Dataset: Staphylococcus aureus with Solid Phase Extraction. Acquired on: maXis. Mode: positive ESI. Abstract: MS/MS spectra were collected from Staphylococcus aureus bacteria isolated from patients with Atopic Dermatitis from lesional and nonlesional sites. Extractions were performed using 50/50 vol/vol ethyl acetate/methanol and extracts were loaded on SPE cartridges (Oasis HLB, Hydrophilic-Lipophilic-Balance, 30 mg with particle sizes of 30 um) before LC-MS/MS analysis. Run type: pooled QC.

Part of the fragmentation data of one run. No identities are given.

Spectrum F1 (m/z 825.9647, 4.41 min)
(230.8896 16)
(245.8959 12)
(263.8998 21)
(287.9715 12)
(331.9826 12)
(338.9918 15)
(469.9108 15)
(511.9162 11)
(565.9611 10)
(581.8583 12)
(582.9316 28)
(673.9742 13)
(823.0179 15)
(825.9675 100)

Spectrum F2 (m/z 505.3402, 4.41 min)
(274.9200 6)
(313.2060 8)
(427.2783 6)
(443.0331 12)
(453.0217 5)
(505.3369 100)

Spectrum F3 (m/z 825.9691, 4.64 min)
(172.9688 11)
(227.8601 13)
(245.8903 18)
(252.9336 10)
(331.9138 8)
(357.9108 10)
(390.0277 8)
(396.9351 12)
(469.9206 9)
(563.9225 11)
(645.2684 8)
(789.9962 9)
(822.0112 8)
(825.9667 100)

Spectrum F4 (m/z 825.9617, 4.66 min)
(228.9066 8)
(245.9057 17)
(268.8791 7)
(336.9164 7)
(337.9002 7)
(373.9786 9)
(388.8795 7)
(403.0140 8)
(427.9061 9)
(469.9214 12)
(543.9512 8)
(675.9863 8)
(695.9285 10)
(825.9554 100)

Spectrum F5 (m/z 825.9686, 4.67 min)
(245.8878 7)
(258.9593 7)
(297.9355 12)
(355.9103 6)
(447.9178 7)
(449.8944 7)
(565.9535 9)
(574.9701 6)
(581.9467 14)
(582.9438 7)
(583.9434 10)
(667.7924 6)
(695.9628 8)
(825.9681 100)

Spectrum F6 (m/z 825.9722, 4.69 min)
(245.8742 7)
(247.9314 9)
(319.9402 11)
(320.9287 7)
(334.1315 10)
(440.9458 10)
(519.0948 8)
(548.9172 7)
(581.9288 10)
(673.9257 12)
(693.9568 15)
(695.9817 10)
(771.1055 10)
(825.9666 100)

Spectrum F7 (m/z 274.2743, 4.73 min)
(229.9958 71)
(253.0518 100)
(256.2613 98)

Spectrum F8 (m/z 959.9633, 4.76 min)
(276.9677 10)
(294.9912 10)
(315.0184 8)
(342.9275 10)
(357.9168 9)
(601.8918 8)
(752.9936 10)
(756.9472 9)
(825.9754 9)
(864.9504 11)
(879.8098 10)
(902.0052 8)
(958.0278 27)
(959.9601 100)

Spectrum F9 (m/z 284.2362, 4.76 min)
(80.9470 14)
(109.0987 15)
(111.0759 11)
(143.0918 11)
(144.0860 9)
(167.9865 4)
(183.1212 9)
(265.2470 8)
(284.2374 100)

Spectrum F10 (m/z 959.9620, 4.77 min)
(259.9474 7)
(279.9475 7)
(353.9243 7)
(419.9847 7)
(545.9691 14)
(552.0845 8)
(562.0131 5)
(565.9511 5)
(702.5313 6)
(728.9199 8)
(825.9539 7)
(903.8020 6)
(958.0074 21)
(959.9631 100)

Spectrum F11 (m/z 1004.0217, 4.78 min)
(298.8627 7)
(317.0046 9)
(325.0241 6)
(427.1037 5)
(722.9065 6)
(780.5142 6)
(901.9665 7)
(940.7020 4)
(943.9834 100)
(944.9312 13)
(945.0054 22)
(945.9547 8)
(945.9968 6)
(1004.0367 6)

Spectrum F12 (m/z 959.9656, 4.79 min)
(415.1498 7)
(526.9416 8)
(547.9791 6)
(651.9368 7)
(677.9967 14)
(745.0133 9)
(770.0081 7)
(838.6685 11)
(940.9683 9)
(948.5888 7)
(957.9691 11)
(958.0065 18)
(958.0562 7)
(959.9654 100)

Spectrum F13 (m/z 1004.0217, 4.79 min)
(340.9750 5)
(518.9340 13)
(528.8649 7)
(679.2217 7)
(847.0958 9)
(893.6248 6)
(928.1970 5)
(941.0909 3)
(943.9726 100)
(944.0061 77)
(944.7682 9)
(944.9844 37)
(945.9768 9)

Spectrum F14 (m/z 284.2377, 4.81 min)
(85.1142 5)
(115.0366 15)
(117.0721 21)
(178.8952 14)
(210.2006 23)
(265.2400 17)
(284.2383 100)

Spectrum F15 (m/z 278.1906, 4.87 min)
(118.8778 2)
(149.0202 12)
(152.0777 5)
(179.0852 6)
(205.1001 8)
(218.0887 10)
(233.1312 11)
(234.1447 8)
(278.1934 100)

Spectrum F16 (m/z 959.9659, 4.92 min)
(173.0935 10)
(299.9393 6)
(319.9411 9)
(340.9690 7)
(509.9061 5)
(545.9503 6)
(602.9423 6)
(817.8267 6)
(818.9082 5)
(898.1891 6)
(925.2496 4)
(940.9862 6)
(957.9716 18)
(959.9662 100)

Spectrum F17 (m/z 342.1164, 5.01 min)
(155.0825 5)
(158.0988 6)
(184.1105 8)
(195.1074 7)
(201.0809 6)
(213.1084 8)
(240.0684 5)
(268.0948 100)
(269.0984 13)
(274.0209 7)
(286.1098 10)
(287.1153 13)
(316.0806 6)
(334.0963 10)

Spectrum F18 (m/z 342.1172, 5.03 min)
(158.0929 7)
(184.1146 47)
(212.0959 15)
(240.1108 15)
(256.0838 8)
(260.0342 10)
(268.0957 100)
(269.0992 12)
(270.0860 11)
(276.0861 14)
(287.9940 8)
(295.0323 8)
(317.1211 8)
(340.0980 11)

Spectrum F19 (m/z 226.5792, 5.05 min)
(113.9620 100)
(169.0804 93)
(212.1153 96)

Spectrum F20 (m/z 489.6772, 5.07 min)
(212.1012 10)
(268.0959 100)
(269.0986 37)
(276.0880 14)
(280.0630 33)
(298.0715 10)
(299.0776 10)
(316.0808 14)
(319.0974 9)
(324.0586 9)
(334.0938 14)
(335.0891 9)
(342.1178 34)
(489.6819 30)

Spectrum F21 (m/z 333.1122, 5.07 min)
(184.1109 25)
(225.0346 15)
(240.0676 43)
(241.0649 15)
(259.0831 18)
(268.0960 100)
(269.0982 49)
(276.0938 65)
(280.0636 69)
(294.0790 13)
(298.0810 35)
(316.0848 58)
(318.0942 13)
(319.0702 13)

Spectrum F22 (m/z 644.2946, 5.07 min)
(184.1204 6)
(258.0779 5)
(268.0953 100)
(269.0975 14)
(280.0628 8)
(286.1148 9)
(314.1389 72)
(315.1400 7)
(333.0974 4)
(336.1197 30)
(342.1092 5)
(370.0975 8)
(398.8003 5)
(407.0756 4)

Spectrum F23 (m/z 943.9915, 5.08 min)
(372.0743 14)
(414.0851 4)
(466.7998 8)
(548.8724 7)
(629.7297 5)
(633.0181 6)
(633.9447 5)
(762.9669 7)
(943.9858 100)

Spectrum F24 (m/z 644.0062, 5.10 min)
(172.0291 23)
(268.0449 25)
(268.0970 100)
(269.1064 18)
(275.1295 5)
(307.1235 20)
(314.0906 7)
(314.1416 80)
(315.1456 21)
(335.1113 17)
(336.1197 49)
(382.9673 26)
(644.0089 36)

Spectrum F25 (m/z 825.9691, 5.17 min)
(141.1224 5)
(228.9019 6)
(243.0035 4)
(263.9033 7)
(293.8912 5)
(355.9077 10)
(364.9499 4)
(371.9282 4)
(467.9999 6)
(469.9271 7)
(534.6542 4)
(693.9433 6)
(764.9771 6)
(825.9661 100)

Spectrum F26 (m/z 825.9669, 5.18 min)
(245.8883 24)
(245.9460 11)
(256.9205 12)
(265.9030 8)
(266.8834 11)
(267.0114 9)
(377.8930 11)
(449.8939 8)
(471.9134 8)
(581.9313 14)
(613.9361 11)
(693.9461 10)
(821.9313 9)
(825.9760 100)

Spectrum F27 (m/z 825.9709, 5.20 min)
(233.9424 8)
(234.9671 10)
(245.8947 12)
(254.9384 9)
(320.9281 8)
(337.9074 8)
(400.7939 9)
(405.9395 11)
(469.9252 13)
(470.9055 9)
(583.9332 10)
(693.9558 10)
(822.0164 13)
(825.9663 100)

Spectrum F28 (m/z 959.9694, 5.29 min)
(140.9761 12)
(267.1178 15)
(320.9300 12)
(336.0958 17)
(336.1281 19)
(369.4377 17)
(453.9303 11)
(545.9599 11)
(572.7497 14)
(601.9500 6)
(678.9677 7)
(884.6256 8)
(958.0090 33)
(959.9679 100)

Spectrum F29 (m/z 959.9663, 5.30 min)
(111.8781 30)
(244.9873 17)
(253.9423 16)
(335.9212 19)
(336.1270 74)
(340.9146 21)
(497.9554 14)
(502.0510 32)
(521.9490 21)
(545.9750 30)
(613.7037 14)
(902.9969 20)
(957.9951 57)
(959.9750 100)

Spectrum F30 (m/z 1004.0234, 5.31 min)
(336.1030 19)
(348.9525 15)
(429.9038 16)
(431.0193 11)
(545.0220 13)
(664.6731 15)
(748.4465 11)
(778.8822 10)
(892.8942 9)
(907.9371 13)
(943.8900 21)
(943.9986 100)
(945.0105 8)
(989.0969 10)

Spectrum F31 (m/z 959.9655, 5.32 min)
(270.9120 13)
(320.9220 12)
(335.8972 14)
(336.1110 34)
(391.9125 11)
(526.9565 11)
(565.9648 13)
(647.0240 10)
(657.9777 14)
(843.4822 10)
(957.9293 11)
(957.9919 30)
(958.0514 10)
(959.9711 100)

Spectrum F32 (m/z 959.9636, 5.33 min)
(247.9734 9)
(336.1125 7)
(337.1219 8)
(339.9249 7)
(378.9665 7)
(462.7940 9)
(530.7981 4)
(572.9518 9)
(731.0116 9)
(763.0034 6)
(791.0493 8)
(838.1445 6)
(957.9993 14)
(959.9652 100)

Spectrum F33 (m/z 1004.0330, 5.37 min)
(217.0751 13)
(245.0773 17)
(509.2625 13)
(521.2729 13)
(585.9254 14)
(652.1082 18)
(710.9915 14)
(809.0753 11)
(901.9274 18)
(943.9828 100)
(944.9396 14)
(944.9951 20)
(945.1791 11)
(946.5997 12)

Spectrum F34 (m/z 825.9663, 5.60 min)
(186.0326 9)
(223.0943 13)
(259.9490 9)
(265.8976 23)
(270.9340 11)
(272.9419 9)
(357.9112 9)
(358.8949 9)
(469.9143 18)
(581.9172 9)
(584.9280 10)
(693.9861 12)
(695.9488 11)
(825.9700 100)

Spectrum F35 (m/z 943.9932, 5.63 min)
(221.1172 9)
(327.2124 4)
(565.9779 7)
(572.9769 6)
(628.9196 6)
(692.7259 4)
(706.7903 4)
(789.9766 5)
(940.9353 6)
(942.4221 4)
(943.9944 100)

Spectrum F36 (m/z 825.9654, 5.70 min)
(216.9057 10)
(227.9220 7)
(238.9529 7)
(250.9088 7)
(266.8817 8)
(307.9073 11)
(324.9214 8)
(335.9041 13)
(336.8755 8)
(337.8964 18)
(375.9061 8)
(581.9398 17)
(640.9761 11)
(825.9727 100)

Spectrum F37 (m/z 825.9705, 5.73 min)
(228.9047 6)
(232.9233 8)
(245.8958 14)
(319.9417 6)
(447.9248 8)
(451.9056 9)
(481.8462 9)
(581.9170 10)
(581.9682 9)
(625.9323 6)
(677.9361 7)
(693.9712 13)
(694.8978 8)
(825.9678 100)

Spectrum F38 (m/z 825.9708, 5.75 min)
(217.0826 6)
(228.9116 10)
(247.8560 10)
(292.8908 8)
(319.9380 6)
(357.9073 10)
(413.9421 10)
(480.0992 6)
(565.9768 6)
(581.9213 6)
(581.9684 8)
(583.9283 7)
(693.9437 7)
(825.9764 100)

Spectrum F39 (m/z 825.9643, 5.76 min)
(207.9017 8)
(235.9415 8)
(243.8924 7)
(247.9504 8)
(263.8982 9)
(339.9082 8)
(556.0394 9)
(581.9324 12)
(693.9568 9)
(694.9609 8)
(695.9618 10)
(711.6712 7)
(822.0120 9)
(825.9557 100)

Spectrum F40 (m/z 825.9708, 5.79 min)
(134.9665 10)
(245.9304 9)
(299.9202 9)
(337.8991 14)
(375.9202 9)
(388.8375 11)
(429.9050 10)
(562.9219 8)
(563.9240 12)
(581.9422 14)
(582.9386 13)
(640.9885 7)
(693.9399 9)
(825.9638 100)

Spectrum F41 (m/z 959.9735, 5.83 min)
(332.8075 13)
(340.9204 24)
(355.1932 5)
(406.8575 19)
(422.2333 10)
(428.8408 16)
(748.9987 15)
(760.9072 9)
(776.9795 11)
(913.0121 20)
(957.0668 11)
(957.9899 63)
(959.9694 100)

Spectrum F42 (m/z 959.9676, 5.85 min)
(239.1766 14)
(270.9403 10)
(566.9428 11)
(598.8417 8)
(681.7070 11)
(703.3624 10)
(710.9141 12)
(808.9682 10)
(826.0131 14)
(918.8312 14)
(944.0280 7)
(946.6326 14)
(957.9823 39)
(959.9562 100)

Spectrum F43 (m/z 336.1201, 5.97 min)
(108.0430 10)
(277.1030 8)
(289.1028 7)
(336.1208 100)

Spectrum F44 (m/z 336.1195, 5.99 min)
(93.0223 13)
(135.0019 4)
(268.8532 7)
(308.0853 6)
(336.1176 100)

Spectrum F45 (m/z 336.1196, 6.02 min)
(269.0091 47)
(300.0929 38)
(308.0875 100)
(313.1961 52)

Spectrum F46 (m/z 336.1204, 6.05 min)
(269.9496 12)
(278.8879 9)
(336.1184 100)

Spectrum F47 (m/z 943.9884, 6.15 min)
(285.1307 8)
(367.0570 8)
(411.1881 8)
(414.2500 5)
(415.0513 8)
(441.7574 6)
(594.9643 5)
(645.2413 6)
(713.8246 5)
(792.6093 5)
(806.9949 9)
(927.8384 4)
(941.4663 9)
(943.9919 100)

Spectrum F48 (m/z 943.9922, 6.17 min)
(390.8202 4)
(499.0672 5)
(755.7460 3)
(818.9002 6)
(894.1609 3)
(909.0680 5)
(943.9913 100)

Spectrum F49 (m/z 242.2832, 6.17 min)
(167.1407 4)
(242.2829 100)

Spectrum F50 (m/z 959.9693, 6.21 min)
(228.9044 21)
(256.8642 20)
(396.7892 23)
(409.1671 16)
(423.1656 12)
(565.0038 5)
(713.9454 20)
(826.9627 7)
(902.8140 20)
(918.7914 8)
(922.0159 10)
(957.9758 38)
(958.0118 26)
(959.9765 100)

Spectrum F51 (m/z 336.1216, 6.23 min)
(230.1328 10)
(267.0931 4)
(278.8900 3)
(336.1240 100)

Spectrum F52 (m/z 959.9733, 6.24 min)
(246.9178 16)
(357.9112 12)
(520.8049 9)
(690.7736 8)
(767.5032 14)
(803.1191 6)
(870.3150 7)
(940.9764 12)
(957.7435 5)
(957.9774 8)
(958.0175 9)
(959.9655 100)

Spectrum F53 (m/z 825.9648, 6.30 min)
(165.9220 14)
(173.0043 16)
(244.0559 12)
(245.8982 13)
(266.8855 14)
(306.9058 16)
(469.9344 11)
(471.9144 15)
(583.9091 12)
(596.4365 18)
(677.9698 14)
(693.9288 14)
(695.9594 28)
(825.9655 100)

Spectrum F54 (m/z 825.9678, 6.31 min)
(221.9467 9)
(245.9457 9)
(249.0067 11)
(321.9262 10)
(346.9160 9)
(359.8936 8)
(470.9128 9)
(478.9358 8)
(555.0678 11)
(693.9456 29)
(695.9572 11)
(707.8141 9)
(758.0270 10)
(825.9681 100)

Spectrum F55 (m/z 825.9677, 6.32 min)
(245.8966 14)
(266.8798 8)
(319.9369 8)
(321.9447 9)
(333.9698 9)
(334.8936 11)
(337.1285 8)
(449.9084 12)
(490.8929 9)
(504.0987 8)
(581.9373 11)
(780.2968 9)
(823.9996 7)
(825.9576 100)

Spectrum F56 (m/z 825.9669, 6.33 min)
(184.9410 9)
(242.1340 8)
(243.8906 8)
(261.8990 9)
(263.9026 8)
(291.9489 7)
(336.8894 12)
(349.9032 8)
(358.8904 10)
(388.9386 7)
(543.0360 10)
(581.9194 10)
(583.9586 9)
(825.9709 100)

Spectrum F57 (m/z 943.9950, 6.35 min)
(216.9213 11)
(451.1621 9)
(560.7900 3)
(564.7482 11)
(668.9246 7)
(725.1131 5)
(732.9488 5)
(761.8728 3)
(842.8542 7)
(940.7917 6)
(943.9878 100)

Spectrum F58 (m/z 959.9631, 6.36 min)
(233.0614 13)
(412.8305 7)
(426.7316 6)
(427.8563 12)
(617.8934 10)
(641.8919 9)
(692.9272 6)
(786.6429 8)
(825.7597 7)
(854.0484 8)
(897.8143 9)
(958.0012 18)
(958.0506 10)
(959.9518 100)

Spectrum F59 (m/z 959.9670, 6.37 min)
(398.8232 12)
(560.9636 8)
(624.2820 18)
(674.0118 10)
(713.9703 13)
(745.0631 10)
(825.8790 9)
(825.9900 8)
(840.9839 9)
(902.9960 8)
(911.6492 8)
(917.0347 9)
(957.9962 48)
(959.9809 100)

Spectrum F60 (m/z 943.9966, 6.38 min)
(449.0799 20)
(600.9866 11)
(812.9504 16)
(943.9929 100)

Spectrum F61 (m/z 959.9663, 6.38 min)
(272.9409 7)
(323.2577 13)
(380.8062 11)
(541.9219 7)
(648.0344 12)
(733.9512 18)
(780.5966 9)
(783.9700 11)
(825.9736 15)
(857.6457 9)
(883.9722 13)
(887.6500 7)
(957.9849 17)
(959.9673 100)

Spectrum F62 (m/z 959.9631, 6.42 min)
(164.9354 11)
(252.1246 13)
(335.9181 13)
(339.9343 14)
(549.7504 8)
(677.9320 6)
(708.6667 4)
(713.9407 6)
(861.1592 7)
(933.9118 5)
(940.1752 5)
(957.8459 8)
(957.9786 24)
(959.9599 100)

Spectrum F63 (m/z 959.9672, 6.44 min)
(202.0591 14)
(239.0877 14)
(467.0314 11)
(598.6341 10)
(629.9797 13)
(644.0242 9)
(655.1299 6)
(720.9640 14)
(811.7665 6)
(825.9854 18)
(889.7656 7)
(956.5260 7)
(957.9990 11)
(959.9644 100)

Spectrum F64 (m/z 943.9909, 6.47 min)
(253.0147 16)
(532.8988 4)
(602.6844 5)
(625.7495 9)
(666.7000 11)
(685.6397 7)
(726.9321 9)
(821.5362 8)
(895.7351 13)
(943.9950 100)

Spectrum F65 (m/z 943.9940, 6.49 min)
(464.9073 7)
(529.8558 7)
(544.8294 5)
(713.7126 14)
(794.2263 9)
(836.9396 9)
(839.1290 11)
(938.0047 11)
(943.9865 100)

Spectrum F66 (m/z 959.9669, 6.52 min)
(252.9428 15)
(272.9402 11)
(355.9029 10)
(441.1494 10)
(557.1937 11)
(562.9063 7)
(713.9533 15)
(714.9698 8)
(825.9590 9)
(957.9894 32)
(959.9680 100)

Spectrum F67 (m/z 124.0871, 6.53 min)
(124.0829 100)

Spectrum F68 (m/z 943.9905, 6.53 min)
(186.9059 13)
(767.4783 4)
(944.0004 100)

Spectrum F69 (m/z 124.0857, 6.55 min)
(123.0438 10)
(123.0781 10)
(124.0875 100)

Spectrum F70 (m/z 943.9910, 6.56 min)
(87.0406 15)
(198.9610 20)
(323.2532 17)
(455.1391 6)
(767.4854 12)
(800.7953 12)
(840.9017 3)
(847.6916 11)
(904.9999 12)
(943.9979 100)

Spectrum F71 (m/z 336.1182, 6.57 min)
(80.9427 12)
(198.8645 14)
(200.9530 12)
(277.2114 6)
(293.1712 8)
(336.1200 100)

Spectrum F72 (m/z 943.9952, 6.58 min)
(216.9222 13)
(379.0022 9)
(406.8455 10)
(434.2344 14)
(475.2290 12)
(494.7679 11)
(540.4830 4)
(570.3051 11)
(602.0347 8)
(737.4078 5)
(907.0349 5)
(916.6553 6)
(943.9890 100)

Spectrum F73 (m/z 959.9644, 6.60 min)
(258.8199 24)
(355.9274 16)
(438.2016 11)
(450.9443 15)
(546.7780 16)
(706.6044 7)
(713.9393 12)
(719.8296 11)
(754.7858 9)
(918.9863 9)
(957.8727 13)
(957.9698 12)
(958.0787 9)
(959.9698 100)

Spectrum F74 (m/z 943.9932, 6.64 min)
(158.9578 14)
(325.2130 14)
(575.8496 9)
(584.0372 5)
(632.6237 12)
(694.6612 8)
(760.8654 8)
(768.4906 8)
(802.3996 8)
(810.7826 6)
(943.9943 100)

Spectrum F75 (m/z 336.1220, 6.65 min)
(138.9047 75)
(140.9064 100)
(164.9238 61)
(217.0370 84)
(246.8608 50)
(275.2034 53)
(313.2037 89)

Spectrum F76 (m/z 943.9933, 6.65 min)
(196.8682 5)
(245.8497 8)
(278.9141 12)
(282.0583 7)
(330.8658 6)
(397.0268 6)
(442.1263 8)
(593.4996 6)
(641.9888 6)
(720.9795 6)
(800.6758 7)
(922.9923 7)
(943.9850 100)

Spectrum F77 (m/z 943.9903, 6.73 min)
(283.8955 12)
(315.8699 7)
(478.6633 5)
(709.0129 8)
(737.1990 8)
(762.5298 5)
(909.1979 6)
(941.0461 7)
(943.9928 100)

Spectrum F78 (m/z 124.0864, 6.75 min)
(123.9652 14)
(124.0373 17)
(124.0636 6)
(124.0845 100)

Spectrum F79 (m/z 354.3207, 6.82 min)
(101.0403 39)
(230.1409 27)
(237.1426 11)
(261.2036 40)
(317.1253 26)
(331.3027 100)
(354.3190 82)

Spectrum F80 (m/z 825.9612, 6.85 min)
(193.9476 12)
(228.8978 11)
(245.9377 11)
(262.8859 12)
(263.0080 12)
(337.8953 10)
(423.1902 10)
(469.9155 12)
(487.9341 11)
(561.9258 20)
(582.9095 20)
(693.8888 10)
(695.9600 13)
(825.9572 100)

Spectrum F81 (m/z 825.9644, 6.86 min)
(228.9108 11)
(263.9104 14)
(284.8784 12)
(298.9068 15)
(357.9006 9)
(359.9080 19)
(423.1589 13)
(429.9181 10)
(561.9330 18)
(578.9766 12)
(693.9512 13)
(715.8716 9)
(821.9956 9)
(825.9686 100)

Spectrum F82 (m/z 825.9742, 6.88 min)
(189.0346 17)
(245.8693 19)
(376.9149 22)
(390.8940 23)
(430.2391 18)
(457.7889 14)
(466.9745 16)
(471.9170 22)
(526.7162 20)
(581.9478 20)
(613.4633 13)
(693.9401 24)
(783.8759 16)
(825.9739 100)

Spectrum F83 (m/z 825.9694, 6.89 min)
(185.9496 9)
(245.8887 9)
(263.9042 11)
(265.9055 8)
(365.8927 12)
(382.9725 10)
(531.8788 7)
(581.9265 9)
(666.3041 11)
(693.9305 8)
(693.9712 8)
(695.9080 8)
(822.0417 14)
(825.9592 100)

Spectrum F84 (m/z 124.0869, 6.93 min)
(123.0905 14)
(123.3679 4)
(124.0850 100)

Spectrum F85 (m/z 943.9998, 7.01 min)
(256.9409 14)
(294.9196 12)
(306.1446 6)
(384.2265 10)
(477.9347 6)
(538.0936 8)
(566.9481 11)
(627.4357 14)
(682.9032 9)
(768.4739 6)
(902.7504 8)
(909.3798 7)
(923.0202 20)
(944.0007 100)

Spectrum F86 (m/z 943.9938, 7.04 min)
(345.8712 8)
(479.7403 14)
(551.4763 18)
(555.6841 5)
(744.9324 14)
(810.7236 16)
(904.2344 21)
(928.0383 14)
(942.0595 13)
(943.9909 100)

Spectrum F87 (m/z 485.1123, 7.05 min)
(248.9611 11)
(298.0154 21)
(299.0801 22)
(444.2059 6)
(485.1123 100)

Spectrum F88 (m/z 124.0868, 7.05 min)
(115.9626 14)
(124.0874 100)

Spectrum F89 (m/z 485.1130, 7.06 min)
(208.0248 14)
(249.9580 11)
(253.1014 8)
(273.9762 16)
(278.9121 3)
(329.1038 13)
(450.3650 4)
(480.8458 6)
(483.5273 5)
(485.1129 100)

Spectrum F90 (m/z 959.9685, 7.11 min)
(222.8620 12)
(295.9352 11)
(394.9076 9)
(431.7417 10)
(518.2249 14)
(573.6979 11)
(678.8779 12)
(738.0721 14)
(742.4877 9)
(805.9703 16)
(871.8735 11)
(957.9561 10)
(958.0043 60)
(959.9755 100)

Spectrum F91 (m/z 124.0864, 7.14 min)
(92.5379 4)
(124.0862 100)
